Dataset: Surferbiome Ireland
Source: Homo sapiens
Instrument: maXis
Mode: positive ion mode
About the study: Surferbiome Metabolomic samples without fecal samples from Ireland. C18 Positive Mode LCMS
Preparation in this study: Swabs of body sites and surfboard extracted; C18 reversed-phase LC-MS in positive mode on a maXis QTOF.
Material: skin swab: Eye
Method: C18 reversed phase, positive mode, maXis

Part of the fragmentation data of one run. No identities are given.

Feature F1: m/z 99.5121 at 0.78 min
MZ 81.070 | int 545
MZ 97.026 | int 999

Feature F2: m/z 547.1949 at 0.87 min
MZ 205.099 | int 28
MZ 233.081 | int 102
MZ 234.081 | int 31
MZ 285.138 | int 28
MZ 337.105 | int 999
MZ 338.107 | int 288
MZ 339.046 | int 31
MZ 339.113 | int 56
MZ 400.150 | int 27
MZ 449.179 | int 27

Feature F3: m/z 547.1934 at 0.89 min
MZ 157.078 | int 30
MZ 174.108 | int 27
MZ 227.828 | int 33
MZ 233.077 | int 142
MZ 234.090 | int 31
MZ 262.114 | int 28
MZ 283.038 | int 33
MZ 337.105 | int 999
MZ 338.110 | int 147
MZ 379.104 | int 34

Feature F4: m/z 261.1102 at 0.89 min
MZ 97.069 | int 242
MZ 109.101 | int 213
MZ 127.112 | int 209
MZ 207.131 | int 303
MZ 215.074 | int 252
MZ 219.045 | int 231
MZ 224.095 | int 238
MZ 225.177 | int 231
MZ 245.132 | int 216
MZ 261.113 | int 999

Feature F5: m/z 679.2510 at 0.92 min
MZ 149.056 | int 81
MZ 163.076 | int 38
MZ 267.835 | int 50
MZ 317.129 | int 40
MZ 337.105 | int 475
MZ 338.109 | int 106
MZ 339.105 | int 66
MZ 365.135 | int 999
MZ 366.142 | int 306
MZ 367.139 | int 56

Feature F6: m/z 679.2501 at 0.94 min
MZ 243.098 | int 64
MZ 333.004 | int 59
MZ 337.107 | int 724
MZ 338.107 | int 203
MZ 339.110 | int 59
MZ 364.684 | int 59
MZ 365.137 | int 999
MZ 366.140 | int 298
MZ 367.137 | int 98
MZ 577.677 | int 64

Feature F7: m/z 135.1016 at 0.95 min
MZ 89.060 | int 419
MZ 98.982 | int 185
MZ 99.079 | int 258
MZ 115.037 | int 234
MZ 115.930 | int 314
MZ 116.033 | int 193
MZ 117.092 | int 238
MZ 118.065 | int 222
MZ 125.036 | int 258
MZ 135.100 | int 999

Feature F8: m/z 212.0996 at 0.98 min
MZ 89.059 | int 36
MZ 104.888 | int 39
MZ 105.033 | int 354
MZ 106.036 | int 85
MZ 109.087 | int 40
MZ 149.060 | int 999
MZ 150.063 | int 121
MZ 153.054 | int 60
MZ 191.066 | int 38
MZ 195.121 | int 58

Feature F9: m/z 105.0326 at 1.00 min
MZ 81.014 | int 286
MZ 103.058 | int 324
MZ 105.032 | int 999

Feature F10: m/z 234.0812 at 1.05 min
MZ 90.053 | int 215
MZ 111.062 | int 201
MZ 123.041 | int 225
MZ 139.109 | int 219
MZ 170.998 | int 208
MZ 192.056 | int 260
MZ 199.100 | int 687
MZ 201.148 | int 264
MZ 217.037 | int 208
MZ 234.081 | int 999

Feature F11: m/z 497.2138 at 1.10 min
MZ 183.100 | int 89
MZ 249.039 | int 96
MZ 267.149 | int 96
MZ 281.029 | int 90
MZ 337.105 | int 999
MZ 337.760 | int 89
MZ 338.109 | int 160
MZ 365.127 | int 223
MZ 426.143 | int 89
MZ 481.366 | int 89

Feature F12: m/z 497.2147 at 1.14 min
MZ 167.068 | int 74
MZ 185.081 | int 144
MZ 221.075 | int 76
MZ 267.162 | int 74
MZ 303.117 | int 79
MZ 337.105 | int 999
MZ 338.110 | int 248
MZ 339.108 | int 107
MZ 365.136 | int 159
MZ 387.116 | int 93

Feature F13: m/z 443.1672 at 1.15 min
MZ 132.104 | int 142
MZ 160.089 | int 130
MZ 211.098 | int 148
MZ 233.078 | int 999
MZ 234.084 | int 220
MZ 239.123 | int 115
MZ 243.070 | int 112
MZ 261.146 | int 130
MZ 263.048 | int 121
MZ 268.209 | int 119

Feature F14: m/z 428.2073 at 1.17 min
MZ 114.092 | int 999
MZ 149.059 | int 293
MZ 183.104 | int 423
MZ 211.094 | int 326
MZ 225.111 | int 592
MZ 244.125 | int 320
MZ 257.092 | int 391
MZ 324.957 | int 342
MZ 362.092 | int 353
MZ 393.288 | int 380

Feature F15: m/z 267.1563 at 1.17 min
MZ 92.035 | int 488
MZ 132.098 | int 535
MZ 156.986 | int 559
MZ 179.101 | int 488
MZ 190.089 | int 503
MZ 209.107 | int 551
MZ 209.139 | int 472
MZ 215.027 | int 519
MZ 250.043 | int 488
MZ 267.157 | int 999

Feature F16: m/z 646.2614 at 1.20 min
MZ 149.060 | int 999
MZ 150.067 | int 215
MZ 243.024 | int 238
MZ 251.125 | int 227
MZ 315.121 | int 353
MZ 337.105 | int 469
MZ 407.186 | int 230
MZ 411.933 | int 246
MZ 485.054 | int 230
MZ 537.821 | int 261

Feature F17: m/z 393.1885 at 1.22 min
MZ 105.037 | int 131
MZ 181.079 | int 137
MZ 183.094 | int 123
MZ 200.038 | int 118
MZ 233.078 | int 999
MZ 234.082 | int 170
MZ 235.090 | int 129
MZ 242.042 | int 123
MZ 289.073 | int 120
MZ 377.339 | int 120

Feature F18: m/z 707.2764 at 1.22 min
MZ 164.082 | int 203
MZ 267.152 | int 188
MZ 339.141 | int 237
MZ 365.135 | int 999
MZ 366.138 | int 402
MZ 367.159 | int 184
MZ 369.227 | int 176
MZ 432.001 | int 225
MZ 463.073 | int 199
MZ 524.262 | int 180

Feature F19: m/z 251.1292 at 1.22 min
MZ 116.086 | int 913
MZ 118.091 | int 827
MZ 121.065 | int 879
MZ 124.991 | int 861
MZ 155.973 | int 982
MZ 190.050 | int 999
MZ 193.063 | int 810
MZ 228.029 | int 792
MZ 231.098 | int 861
MZ 233.081 | int 844

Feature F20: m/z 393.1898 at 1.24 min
MZ 169.049 | int 117
MZ 183.098 | int 202
MZ 199.078 | int 146
MZ 209.153 | int 111
MZ 227.096 | int 115
MZ 233.078 | int 999
MZ 234.081 | int 172
MZ 261.111 | int 117
MZ 291.027 | int 103
MZ 377.326 | int 123

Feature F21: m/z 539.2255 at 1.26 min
MZ 149.061 | int 179
MZ 218.051 | int 152
MZ 225.076 | int 176
MZ 225.111 | int 346
MZ 310.113 | int 173
MZ 337.101 | int 999
MZ 353.134 | int 196
MZ 365.142 | int 354
MZ 379.110 | int 158
MZ 422.044 | int 167

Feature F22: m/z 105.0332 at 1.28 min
MZ 104.106 | int 156
MZ 104.982 | int 199
MZ 105.033 | int 999
MZ 105.068 | int 230
MZ 105.084 | int 47
MZ 105.119 | int 74

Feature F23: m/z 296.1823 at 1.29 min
MZ 163.076 | int 263
MZ 166.087 | int 236
MZ 183.098 | int 999
MZ 184.097 | int 219
MZ 214.092 | int 254
MZ 215.050 | int 317
MZ 218.933 | int 254
MZ 235.067 | int 223
MZ 236.141 | int 223
MZ 238.109 | int 227

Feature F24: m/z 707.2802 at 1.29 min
MZ 165.077 | int 184
MZ 233.078 | int 210
MZ 335.006 | int 243
MZ 365.140 | int 999
MZ 446.948 | int 192
MZ 505.133 | int 243
MZ 519.934 | int 225
MZ 580.609 | int 221
MZ 585.000 | int 195
MZ 588.090 | int 203

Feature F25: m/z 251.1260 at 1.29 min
MZ 95.084 | int 712
MZ 105.029 | int 737
MZ 106.870 | int 762
MZ 118.083 | int 974
MZ 133.104 | int 999
MZ 139.051 | int 787
MZ 149.061 | int 737
MZ 169.124 | int 762
MZ 205.097 | int 749
MZ 232.075 | int 799

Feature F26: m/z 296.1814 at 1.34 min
MZ 136.072 | int 239
MZ 166.087 | int 219
MZ 181.045 | int 165
MZ 183.099 | int 999
MZ 184.104 | int 246
MZ 197.083 | int 205
MZ 241.190 | int 172
MZ 247.250 | int 198
MZ 257.246 | int 225
MZ 285.022 | int 215

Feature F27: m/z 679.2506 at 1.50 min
MZ 92.876 | int 45
MZ 279.857 | int 57
MZ 316.952 | int 50
MZ 336.773 | int 47
MZ 337.102 | int 560
MZ 338.109 | int 165
MZ 364.691 | int 50
MZ 365.136 | int 999
MZ 366.140 | int 245
MZ 480.058 | int 56

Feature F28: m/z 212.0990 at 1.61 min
MZ 105.033 | int 536
MZ 125.060 | int 54
MZ 135.012 | int 53
MZ 135.953 | int 60
MZ 149.060 | int 999
MZ 150.062 | int 188
MZ 193.082 | int 63
MZ 195.065 | int 62
MZ 195.102 | int 87
MZ 212.099 | int 87

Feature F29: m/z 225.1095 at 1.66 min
MZ 105.035 | int 251
MZ 121.106 | int 242
MZ 125.065 | int 319
MZ 151.077 | int 323
MZ 151.111 | int 344
MZ 153.920 | int 280
MZ 167.098 | int 306
MZ 209.112 | int 280
MZ 209.135 | int 340
MZ 225.112 | int 999

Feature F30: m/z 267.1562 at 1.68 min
MZ 95.049 | int 310
MZ 125.051 | int 305
MZ 132.106 | int 305
MZ 167.070 | int 295
MZ 170.082 | int 310
MZ 208.100 | int 428
MZ 234.114 | int 369
MZ 249.126 | int 325
MZ 251.122 | int 350
MZ 267.160 | int 999

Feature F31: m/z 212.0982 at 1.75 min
MZ 93.071 | int 51
MZ 97.118 | int 50
MZ 105.032 | int 561
MZ 106.037 | int 96
MZ 135.854 | int 53
MZ 149.060 | int 999
MZ 150.064 | int 161
MZ 172.050 | int 51
MZ 193.119 | int 51
MZ 195.065 | int 66

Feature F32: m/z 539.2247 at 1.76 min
MZ 163.058 | int 173
MZ 168.032 | int 102
MZ 225.112 | int 121
MZ 227.138 | int 101
MZ 233.078 | int 114
MZ 337.105 | int 999
MZ 338.111 | int 279
MZ 339.108 | int 134
MZ 365.132 | int 119
MZ 405.099 | int 105

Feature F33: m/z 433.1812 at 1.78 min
MZ 101.058 | int 399
MZ 118.081 | int 331
MZ 183.105 | int 326
MZ 211.153 | int 373
MZ 222.067 | int 326
MZ 223.091 | int 683
MZ 225.111 | int 502
MZ 233.077 | int 999
MZ 261.109 | int 430
MZ 415.260 | int 326

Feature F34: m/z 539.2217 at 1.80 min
MZ 149.061 | int 97
MZ 183.097 | int 88
MZ 187.067 | int 114
MZ 202.056 | int 111
MZ 225.113 | int 207
MZ 274.100 | int 100
MZ 337.104 | int 999
MZ 338.107 | int 333
MZ 365.136 | int 347
MZ 366.142 | int 89

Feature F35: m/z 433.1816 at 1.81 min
MZ 163.078 | int 234
MZ 223.091 | int 208
MZ 228.010 | int 214
MZ 233.077 | int 999
MZ 234.079 | int 266
MZ 234.117 | int 214
MZ 303.068 | int 224
MZ 328.110 | int 221
MZ 347.064 | int 204
MZ 415.259 | int 214

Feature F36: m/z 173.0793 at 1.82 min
MZ 95.084 | int 523
MZ 114.091 | int 363
MZ 127.078 | int 281
MZ 128.108 | int 285
MZ 132.101 | int 260
MZ 137.062 | int 770
MZ 155.070 | int 999
MZ 155.107 | int 666
MZ 156.109 | int 290
MZ 173.076 | int 536

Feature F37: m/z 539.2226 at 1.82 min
MZ 105.031 | int 85
MZ 223.138 | int 86
MZ 225.109 | int 362
MZ 226.115 | int 111
MZ 247.019 | int 97
MZ 294.062 | int 86
MZ 337.105 | int 999
MZ 338.112 | int 225
MZ 365.130 | int 109
MZ 366.154 | int 112

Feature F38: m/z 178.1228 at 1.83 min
MZ 106.062 | int 393
MZ 113.056 | int 440
MZ 114.956 | int 326
MZ 119.049 | int 666
MZ 121.106 | int 306
MZ 135.109 | int 326
MZ 143.112 | int 593
MZ 146.959 | int 373
MZ 160.978 | int 400
MZ 178.121 | int 999

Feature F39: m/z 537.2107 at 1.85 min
MZ 213.090 | int 87
MZ 219.103 | int 81
MZ 225.111 | int 173
MZ 226.111 | int 108
MZ 241.103 | int 74
MZ 315.089 | int 84
MZ 337.104 | int 999
MZ 338.109 | int 260
MZ 365.140 | int 165
MZ 406.055 | int 85

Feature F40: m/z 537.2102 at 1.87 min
MZ 181.049 | int 84
MZ 201.023 | int 82
MZ 223.093 | int 88
MZ 225.110 | int 286
MZ 225.153 | int 95
MZ 226.114 | int 113
MZ 233.075 | int 82
MZ 337.105 | int 999
MZ 337.157 | int 93
MZ 338.105 | int 273

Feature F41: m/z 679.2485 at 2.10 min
MZ 189.002 | int 44
MZ 217.087 | int 46
MZ 334.155 | int 42
MZ 337.105 | int 679
MZ 338.105 | int 182
MZ 365.135 | int 999
MZ 366.086 | int 46
MZ 366.139 | int 298
MZ 367.142 | int 94
MZ 379.139 | int 44

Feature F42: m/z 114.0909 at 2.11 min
MZ 82.962 | int 123
MZ 96.083 | int 97
MZ 98.061 | int 117
MZ 114.089 | int 999

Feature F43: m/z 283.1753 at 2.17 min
MZ 83.089 | int 192
MZ 89.058 | int 471
MZ 133.086 | int 356
MZ 151.114 | int 192
MZ 197.000 | int 192
MZ 265.143 | int 219
MZ 265.179 | int 174
MZ 267.068 | int 182
MZ 267.172 | int 182
MZ 283.176 | int 999

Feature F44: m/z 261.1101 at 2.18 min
MZ 114.088 | int 175
MZ 123.083 | int 158
MZ 125.094 | int 182
MZ 148.048 | int 163
MZ 185.080 | int 272
MZ 187.089 | int 182
MZ 214.146 | int 180
MZ 221.100 | int 158
MZ 243.120 | int 265
MZ 261.112 | int 999

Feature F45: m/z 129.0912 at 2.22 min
MZ 83.086 | int 723
MZ 84.043 | int 374
MZ 84.088 | int 386
MZ 110.096 | int 392
MZ 111.044 | int 447
MZ 111.081 | int 484
MZ 111.981 | int 270
MZ 113.120 | int 337
MZ 116.936 | int 447
MZ 129.094 | int 999

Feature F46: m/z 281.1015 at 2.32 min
MZ 84.967 | int 409
MZ 112.042 | int 425
MZ 185.082 | int 611
MZ 205.136 | int 415
MZ 221.079 | int 494
MZ 259.067 | int 473
MZ 263.092 | int 999
MZ 268.069 | int 839
MZ 277.074 | int 420
MZ 281.098 | int 973

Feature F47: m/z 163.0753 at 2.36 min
MZ 83.058 | int 191
MZ 105.032 | int 949
MZ 123.079 | int 249
MZ 129.082 | int 203
MZ 131.048 | int 240
MZ 132.040 | int 220
MZ 135.115 | int 253
MZ 143.998 | int 211
MZ 145.086 | int 203
MZ 163.077 | int 999

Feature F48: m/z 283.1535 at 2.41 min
MZ 112.086 | int 166
MZ 165.128 | int 129
MZ 167.073 | int 127
MZ 167.124 | int 133
MZ 183.068 | int 139
MZ 207.100 | int 133
MZ 239.055 | int 129
MZ 265.139 | int 175
MZ 267.160 | int 152
MZ 283.152 | int 999

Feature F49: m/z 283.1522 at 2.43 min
MZ 99.046 | int 152
MZ 139.075 | int 155
MZ 153.053 | int 105
MZ 179.069 | int 119
MZ 209.115 | int 147
MZ 226.115 | int 108
MZ 229.123 | int 113
MZ 251.083 | int 120
MZ 265.142 | int 154
MZ 283.151 | int 999

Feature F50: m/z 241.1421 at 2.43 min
MZ 83.087 | int 284
MZ 153.089 | int 475
MZ 163.050 | int 345
MZ 164.082 | int 382
MZ 179.103 | int 337
MZ 205.124 | int 300
MZ 207.136 | int 357
MZ 223.096 | int 341
MZ 223.134 | int 361
MZ 241.139 | int 999

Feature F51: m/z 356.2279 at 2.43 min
MZ 101.059 | int 536
MZ 145.088 | int 366
MZ 163.075 | int 371
MZ 168.141 | int 391
MZ 170.059 | int 376
MZ 179.076 | int 355
MZ 239.178 | int 407
MZ 277.165 | int 463
MZ 293.044 | int 402
MZ 321.190 | int 999

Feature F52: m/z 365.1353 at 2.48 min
MZ 139.073 | int 93
MZ 153.056 | int 86
MZ 153.090 | int 90
MZ 167.039 | int 90
MZ 205.057 | int 90
MZ 207.060 | int 86
MZ 213.079 | int 99
MZ 250.112 | int 100
MZ 281.176 | int 103
MZ 365.136 | int 999

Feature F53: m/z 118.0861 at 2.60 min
MZ 76.039 | int 217
MZ 118.085 | int 999

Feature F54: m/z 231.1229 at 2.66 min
MZ 121.103 | int 679
MZ 139.112 | int 521
MZ 162.056 | int 440
MZ 167.108 | int 559
MZ 175.096 | int 592
MZ 184.166 | int 451
MZ 195.101 | int 684
MZ 209.093 | int 445
MZ 213.113 | int 809
MZ 231.125 | int 999

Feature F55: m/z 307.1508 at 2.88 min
MZ 95.087 | int 148
MZ 159.019 | int 119
MZ 167.147 | int 137
MZ 181.054 | int 128
MZ 201.004 | int 232
MZ 266.087 | int 128
MZ 266.973 | int 121
MZ 278.081 | int 131
MZ 305.154 | int 151
MZ 307.155 | int 999

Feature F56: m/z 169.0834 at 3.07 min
MZ 87.006 | int 455
MZ 106.038 | int 383
MZ 109.067 | int 305
MZ 124.086 | int 329
MZ 128.100 | int 377
MZ 141.056 | int 323
MZ 141.131 | int 347
MZ 142.977 | int 269
MZ 151.106 | int 311
MZ 169.082 | int 999

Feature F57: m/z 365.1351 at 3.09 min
MZ 132.099 | int 111
MZ 137.058 | int 143
MZ 163.078 | int 137
MZ 179.069 | int 134
MZ 218.126 | int 108
MZ 236.140 | int 139
MZ 256.143 | int 118
MZ 309.207 | int 105
MZ 349.169 | int 100
MZ 365.136 | int 999

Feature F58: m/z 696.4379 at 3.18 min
MZ 118.083 | int 154
MZ 133.086 | int 255
MZ 307.154 | int 169
MZ 325.197 | int 228
MZ 337.105 | int 257
MZ 367.209 | int 225
MZ 381.185 | int 139
MZ 407.201 | int 144
MZ 679.408 | int 303
MZ 696.440 | int 999

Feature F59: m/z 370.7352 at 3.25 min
MZ 89.061 | int 847
MZ 99.043 | int 803
MZ 133.088 | int 999
MZ 135.081 | int 702
MZ 155.099 | int 538
MZ 177.140 | int 538
MZ 193.162 | int 613
MZ 221.146 | int 607
MZ 362.724 | int 626
MZ 369.166 | int 512

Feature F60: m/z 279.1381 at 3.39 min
MZ 144.077 | int 157
MZ 158.994 | int 193
MZ 166.051 | int 184
MZ 179.178 | int 166
MZ 197.097 | int 229
MZ 218.092 | int 155
MZ 223.132 | int 175
MZ 234.091 | int 184
MZ 267.089 | int 375
MZ 279.136 | int 999

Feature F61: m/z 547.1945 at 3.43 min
MZ 181.049 | int 52
MZ 227.123 | int 42
MZ 233.077 | int 155
MZ 284.183 | int 39
MZ 335.184 | int 43
MZ 337.105 | int 999
MZ 337.192 | int 36
MZ 338.109 | int 216
MZ 339.108 | int 36
MZ 526.294 | int 39

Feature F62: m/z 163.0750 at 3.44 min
MZ 103.052 | int 302
MZ 104.049 | int 289
MZ 105.033 | int 986
MZ 105.082 | int 197
MZ 123.076 | int 270
MZ 125.985 | int 315
MZ 126.979 | int 361
MZ 135.053 | int 302
MZ 146.055 | int 421
MZ 163.078 | int 999

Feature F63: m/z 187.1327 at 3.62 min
MZ 109.062 | int 274
MZ 123.081 | int 258
MZ 123.116 | int 258
MZ 133.099 | int 262
MZ 151.113 | int 528
MZ 156.068 | int 336
MZ 163.005 | int 279
MZ 169.086 | int 303
MZ 173.977 | int 246
MZ 187.131 | int 999

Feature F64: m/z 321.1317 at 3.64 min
MZ 82.904 | int 92
MZ 95.084 | int 86
MZ 140.148 | int 89
MZ 147.121 | int 92
MZ 159.122 | int 103
MZ 220.073 | int 86
MZ 227.081 | int 86
MZ 236.098 | int 89
MZ 305.141 | int 100
MZ 321.131 | int 999

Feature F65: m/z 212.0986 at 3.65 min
MZ 93.898 | int 30
MZ 105.033 | int 389
MZ 106.038 | int 124
MZ 107.037 | int 34
MZ 109.102 | int 50
MZ 135.116 | int 62
MZ 149.060 | int 999
MZ 150.063 | int 158
MZ 175.150 | int 37
MZ 193.161 | int 68

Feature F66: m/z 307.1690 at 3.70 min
MZ 107.050 | int 855
MZ 131.050 | int 961
MZ 137.059 | int 325
MZ 159.078 | int 329
MZ 173.092 | int 519
MZ 187.110 | int 538
MZ 213.123 | int 352
MZ 261.122 | int 356
MZ 291.207 | int 307
MZ 307.171 | int 999

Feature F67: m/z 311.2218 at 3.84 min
MZ 107.086 | int 639
MZ 125.094 | int 999
MZ 127.111 | int 848
MZ 135.080 | int 999
MZ 135.116 | int 691
MZ 207.141 | int 854
MZ 208.148 | int 662
MZ 209.116 | int 679
MZ 293.212 | int 935
MZ 309.215 | int 749

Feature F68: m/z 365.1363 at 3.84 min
MZ 91.053 | int 132
MZ 167.109 | int 197
MZ 181.049 | int 173
MZ 201.133 | int 130
MZ 307.156 | int 180
MZ 347.186 | int 151
MZ 347.321 | int 130
MZ 348.215 | int 156
MZ 363.258 | int 155
MZ 365.136 | int 999

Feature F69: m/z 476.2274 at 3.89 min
MZ 155.095 | int 305
MZ 199.127 | int 140
MZ 209.117 | int 141
MZ 233.074 | int 154
MZ 237.090 | int 296
MZ 265.138 | int 143
MZ 267.155 | int 171
MZ 279.137 | int 192
MZ 297.148 | int 999
MZ 298.148 | int 261

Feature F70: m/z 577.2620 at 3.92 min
MZ 215.149 | int 195
MZ 261.109 | int 199
MZ 337.105 | int 740
MZ 351.217 | int 218
MZ 365.135 | int 999
MZ 366.143 | int 302
MZ 404.707 | int 188
MZ 521.345 | int 197
MZ 575.351 | int 197
MZ 577.260 | int 881

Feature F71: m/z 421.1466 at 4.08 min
MZ 143.112 | int 136
MZ 162.095 | int 136
MZ 180.986 | int 187
MZ 250.084 | int 131
MZ 261.111 | int 243
MZ 296.091 | int 128
MZ 367.186 | int 196
MZ 367.247 | int 209
MZ 419.240 | int 368
MZ 421.147 | int 999

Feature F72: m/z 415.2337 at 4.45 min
MZ 97.100 | int 175
MZ 125.095 | int 232
MZ 167.109 | int 105
MZ 171.096 | int 153
MZ 189.112 | int 114
MZ 190.115 | int 114
MZ 198.151 | int 103
MZ 227.128 | int 637
MZ 397.225 | int 195
MZ 415.233 | int 999

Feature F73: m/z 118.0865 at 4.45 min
MZ 101.544 | int 106
MZ 118.085 | int 999

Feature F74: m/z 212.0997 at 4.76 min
MZ 83.031 | int 56
MZ 99.046 | int 56
MZ 105.033 | int 382
MZ 106.036 | int 60
MZ 107.082 | int 55
MZ 149.059 | int 999
MZ 150.065 | int 121
MZ 165.128 | int 56
MZ 192.095 | int 74
MZ 201.147 | int 56

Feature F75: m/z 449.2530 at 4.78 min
MZ 125.065 | int 281
MZ 125.094 | int 325
MZ 149.059 | int 309
MZ 167.109 | int 411
MZ 227.127 | int 678
MZ 246.131 | int 278
MZ 399.245 | int 343
MZ 413.258 | int 482
MZ 433.268 | int 353
MZ 449.250 | int 999

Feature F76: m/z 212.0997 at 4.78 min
MZ 94.075 | int 54
MZ 105.033 | int 526
MZ 124.062 | int 63
MZ 125.063 | int 81
MZ 133.099 | int 57
MZ 149.061 | int 999
MZ 149.131 | int 64
MZ 150.064 | int 261
MZ 169.078 | int 66
MZ 190.026 | int 65

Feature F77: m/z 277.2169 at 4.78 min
MZ 81.068 | int 532
MZ 95.086 | int 573
MZ 117.070 | int 639
MZ 137.103 | int 524
MZ 137.145 | int 524
MZ 142.078 | int 598
MZ 223.139 | int 524
MZ 241.187 | int 581
MZ 275.264 | int 696
MZ 277.214 | int 999

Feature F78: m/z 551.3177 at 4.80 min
MZ 179.064 | int 277
MZ 183.108 | int 415
MZ 267.116 | int 270
MZ 335.210 | int 307
MZ 337.105 | int 422
MZ 338.103 | int 874
MZ 371.208 | int 382
MZ 549.296 | int 386
MZ 549.351 | int 603
MZ 551.311 | int 999

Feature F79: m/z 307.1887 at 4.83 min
MZ 117.990 | int 719
MZ 137.096 | int 536
MZ 145.089 | int 759
MZ 159.097 | int 567
MZ 195.087 | int 559
MZ 205.129 | int 639
MZ 249.211 | int 543
MZ 277.177 | int 639
MZ 289.180 | int 719
MZ 307.189 | int 999

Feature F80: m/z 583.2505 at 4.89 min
MZ 335.221 | int 42
MZ 337.104 | int 999
MZ 337.158 | int 91
MZ 338.108 | int 256
MZ 340.141 | int 45
MZ 495.321 | int 40
MZ 547.257 | int 66
MZ 581.293 | int 153
MZ 581.357 | int 54
MZ 583.258 | int 54

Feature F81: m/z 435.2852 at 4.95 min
MZ 139.050 | int 212
MZ 157.085 | int 115
MZ 171.100 | int 109
MZ 324.105 | int 115
MZ 356.279 | int 113
MZ 433.147 | int 145
MZ 433.221 | int 166
MZ 433.258 | int 317
MZ 433.293 | int 134
MZ 435.282 | int 999

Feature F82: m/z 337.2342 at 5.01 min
MZ 97.085 | int 93
MZ 163.077 | int 136
MZ 170.999 | int 97
MZ 179.109 | int 138
MZ 190.094 | int 104
MZ 222.077 | int 84
MZ 277.157 | int 89
MZ 321.159 | int 94
MZ 335.219 | int 124
MZ 337.235 | int 999

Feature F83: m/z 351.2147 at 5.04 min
MZ 107.082 | int 329
MZ 173.100 | int 354
MZ 211.173 | int 242
MZ 215.179 | int 211
MZ 238.067 | int 226
MZ 239.206 | int 251
MZ 332.196 | int 217
MZ 333.204 | int 220
MZ 336.222 | int 273
MZ 351.215 | int 999

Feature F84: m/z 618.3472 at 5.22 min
MZ 175.134 | int 518
MZ 227.127 | int 726
MZ 299.151 | int 416
MZ 397.219 | int 657
MZ 413.215 | int 999
MZ 563.347 | int 396
MZ 583.310 | int 930
MZ 584.313 | int 689
MZ 616.410 | int 522
MZ 616.448 | int 387

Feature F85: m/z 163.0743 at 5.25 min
MZ 97.026 | int 208
MZ 105.032 | int 562
MZ 106.038 | int 236
MZ 114.950 | int 129
MZ 117.067 | int 247
MZ 124.011 | int 247
MZ 144.911 | int 147
MZ 146.035 | int 175
MZ 163.074 | int 999

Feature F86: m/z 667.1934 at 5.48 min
MZ 351.123 | int 38
MZ 351.210 | int 21
MZ 352.126 | int 26
MZ 353.079 | int 999
MZ 354.083 | int 195
MZ 355.076 | int 105
MZ 356.078 | int 26

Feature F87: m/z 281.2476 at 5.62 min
MZ 74.980 | int 534
MZ 91.061 | int 604
MZ 179.144 | int 829
MZ 193.148 | int 550
MZ 209.185 | int 550
MZ 211.075 | int 542
MZ 245.225 | int 999
MZ 263.237 | int 697
MZ 264.199 | int 883
MZ 281.244 | int 697

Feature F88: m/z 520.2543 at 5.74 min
MZ 101.094 | int 134
MZ 105.035 | int 240
MZ 117.089 | int 316
MZ 149.060 | int 169
MZ 163.074 | int 999
MZ 164.076 | int 219
MZ 184.074 | int 172
MZ 265.106 | int 151
MZ 357.227 | int 142
MZ 499.313 | int 144

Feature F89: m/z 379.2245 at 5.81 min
MZ 173.087 | int 51
MZ 175.016 | int 999
MZ 176.019 | int 123
MZ 193.026 | int 409
MZ 249.089 | int 253
MZ 251.099 | int 63
MZ 262.145 | int 62
MZ 305.153 | int 202
MZ 323.161 | int 224
MZ 379.224 | int 660

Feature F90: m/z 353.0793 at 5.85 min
MZ 109.022 | int 413
MZ 111.076 | int 407
MZ 125.067 | int 413
MZ 133.083 | int 407
MZ 133.106 | int 758
MZ 151.111 | int 427
MZ 163.015 | int 413
MZ 173.136 | int 448
MZ 335.278 | int 413
MZ 351.120 | int 999

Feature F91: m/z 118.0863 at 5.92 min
MZ 112.843 | int 116
MZ 118.087 | int 999

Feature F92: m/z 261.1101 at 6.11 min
MZ 107.082 | int 941
MZ 123.117 | int 826
MZ 163.077 | int 840
MZ 187.149 | int 738
MZ 207.138 | int 724
MZ 209.159 | int 724
MZ 219.189 | int 869
MZ 221.121 | int 999
MZ 242.071 | int 869
MZ 245.226 | int 912

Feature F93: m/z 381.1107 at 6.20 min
MZ 93.071 | int 87
MZ 103.052 | int 101
MZ 191.113 | int 75
MZ 197.070 | int 94
MZ 283.139 | int 80
MZ 319.882 | int 80
MZ 365.220 | int 116
MZ 365.246 | int 75
MZ 379.304 | int 77
MZ 381.110 | int 999

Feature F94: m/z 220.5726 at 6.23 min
MZ 105.034 | int 881
MZ 149.992 | int 426
MZ 163.073 | int 597
MZ 164.917 | int 367
MZ 197.011 | int 999
MZ 209.062 | int 426
MZ 211.061 | int 426
MZ 212.986 | int 455
MZ 215.025 | int 798
MZ 218.055 | int 420

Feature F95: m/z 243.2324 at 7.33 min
MZ 85.105 | int 365
MZ 103.080 | int 286
MZ 109.095 | int 238
MZ 117.089 | int 365
MZ 129.055 | int 407
MZ 149.097 | int 248
MZ 153.124 | int 322
MZ 209.116 | int 238
MZ 227.132 | int 270
MZ 243.235 | int 999

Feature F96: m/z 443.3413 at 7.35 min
MZ 119.085 | int 85
MZ 143.110 | int 55
MZ 179.106 | int 53
MZ 219.210 | int 57
MZ 257.186 | int 61
MZ 307.180 | int 68
MZ 333.108 | int 67
MZ 427.324 | int 90
MZ 441.260 | int 57
MZ 443.336 | int 999

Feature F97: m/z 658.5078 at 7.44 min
MZ 87.044 | int 132
MZ 109.105 | int 108
MZ 133.086 | int 177
MZ 149.090 | int 111
MZ 353.280 | int 109
MZ 438.783 | int 113
MZ 642.502 | int 109
MZ 655.437 | int 165
MZ 656.448 | int 111
MZ 658.508 | int 999

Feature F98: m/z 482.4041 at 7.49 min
MZ 133.087 | int 328
MZ 283.174 | int 382
MZ 417.346 | int 277
MZ 444.356 | int 474
MZ 445.350 | int 321
MZ 447.349 | int 318
MZ 463.304 | int 315
MZ 465.376 | int 999
MZ 466.384 | int 401
MZ 482.402 | int 652

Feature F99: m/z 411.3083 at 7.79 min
MZ 133.087 | int 153
MZ 137.129 | int 131
MZ 143.089 | int 125
MZ 161.094 | int 139
MZ 191.201 | int 131
MZ 233.251 | int 127
MZ 240.185 | int 127
MZ 263.281 | int 145
MZ 287.868 | int 125
MZ 411.310 | int 999

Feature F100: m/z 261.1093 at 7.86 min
MZ 91.865 | int 164
MZ 127.044 | int 118
MZ 162.095 | int 166
MZ 207.146 | int 166
MZ 209.156 | int 70
MZ 232.875 | int 86
MZ 238.217 | int 172
MZ 243.135 | int 102
MZ 243.191 | int 124
MZ 261.111 | int 999
